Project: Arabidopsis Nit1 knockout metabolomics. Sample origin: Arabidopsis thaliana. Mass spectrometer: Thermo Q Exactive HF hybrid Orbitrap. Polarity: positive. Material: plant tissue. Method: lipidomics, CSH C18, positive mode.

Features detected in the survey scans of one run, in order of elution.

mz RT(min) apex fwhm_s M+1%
538.1328 0.46 1.2e6 2 -
813.2589 0.46 1.1e6 2 -
543.3146 0.46 1.0e6 2 -
240.0820 0.46 8.8e5 2 -
285.1100 0.46 8.2e5 2 -
229.1439 0.46 8.1e5 2 -
193.1436 0.46 7.3e5 2 -
259.1079 0.46 6.7e5 2 -
228.1596 0.46 6.3e5 2 -
243.2068 0.46 6.3e5 2 -
254.1154 0.46 6.1e5 2 -
183.1017 0.46 6.1e5 2 -
335.1604 0.46 5.5e5 2 -
393.1892 0.46 5.0e5 2 -
260.1858 0.46 4.8e5 3 -
307.0792 0.46 4.8e5 2 -
167.1067 0.46 4.7e5 3 -
345.1313 0.46 4.6e5 2 -
381.1658 0.46 3.7e6 2 15
215.9914 0.46 3.0e6 2 -
198.1490 0.46 2.5e6 2 -
216.1595 0.46 1.6e6 2 -
353.1345 0.46 1.3e6 2 -
247.1841 0.46 1.1e6 2 -
279.0630 0.46 1.0e6 2 -
282.1468 0.46 9.6e5 2 -
244.1545 0.46 9.2e5 2 -
182.0271 0.46 6.7e5 2 -
265.1404 0.46 5.6e5 2 -
289.2309 0.46 5.0e5 2 -
280.1310 0.46 4.9e5 2 -
201.0661 0.46 4.8e5 2 -
261.2175 0.46 4.5e5 2 -
179.0348 0.47 3.6e6 2 -
258.1338 0.47 1.4e6 2 -
200.0176 0.47 1.1e6 2 -
490.9805 0.47 9.7e5 2 -
492.9772 0.47 8.1e5 2 -
488.9833 0.47 7.4e5 2 -
286.1651 0.47 6.4e5 2 -
298.1417 0.47 4.9e5 2 -
242.1752 0.48 3.1e6 2 13
275.2332 0.48 2.7e6 2 -
212.0920 0.48 1.5e6 2 -
268.1312 0.48 1.2e6 2 20
239.1280 0.48 9.9e5 2 -
184.1697 0.48 6.1e5 2 -
205.0974 0.48 6.1e5 2 -
160.0229 0.48 4.5e5 4 -
237.1092 0.48 2.8e6 2 -
200.1646 0.48 2.8e6 2 12
128.0529 0.48 2.0e6 2 -
236.1130 0.48 1.2e6 2 -
217.1071 0.48 1.1e6 2 -
179.1067 0.48 9.6e5 2 -
252.1572 0.48 8.0e5 2 -
193.0500 0.48 7.6e5 4 -
284.1857 0.48 6.6e5 2 -
454.2649 0.48 5.9e5 2 -
447.1762 0.48 5.7e5 2 -
133.0682 0.48 5.5e5 2 -
144.9823 0.48 5.1e5 11 -
251.1856 0.48 4.7e5 2 -
261.2539 0.49 3.6e6 2 17
209.2014 0.49 3.3e6 2 -
238.1780 0.49 2.8e6 3 -
254.1519 0.49 2.5e6 2 -
199.1694 0.49 7.9e5 2 -
514.2399 0.49 6.4e5 2 -
181.1588 0.50 1.5e6 2 13
163.1482 0.50 9.1e5 2 -
168.1020 0.50 8.4e5 2 -
180.1748 0.50 2.1e6 2 8
207.1592 0.50 1.5e6 2 -
163.1330 0.50 1.4e6 46 -
208.1698 0.50 1.3e6 3 13
288.2284 0.50 8.1e5 1 -
245.1750 0.50 7.1e5 1 -
227.1644 0.50 5.5e5 2 -
236.1317 0.50 4.9e5 2 -
211.1807 0.50 4.5e5 2 -
224.1857 0.50 4.4e5 2 -
433.2068 0.51 1.8e6 2 23
406.2076 0.51 7.8e5 2 41
232.1909 0.51 5.4e5 2 -
154.1227 0.51 5.3e5 2 -
181.1223 0.51 5.2e5 5 -
251.1250 0.51 4.9e5 2 -
214.1799 0.52 2.0e6 3 14
282.2043 0.52 8.2e5 2 -
227.1278 0.52 8.2e5 2 -
302.2328 0.52 6.6e5 2 -
243.2070 0.53 2.4e6 2 15
275.2695 0.53 1.5e6 2 -
252.1936 0.53 1.3e6 2 -
212.2013 0.53 9.9e5 2 -
228.1498 0.53 7.3e5 2 -
243.1593 0.53 4.5e5 2 -
158.0966 0.53 5.7e5 2 -
263.1523 0.53 5.5e5 2 -
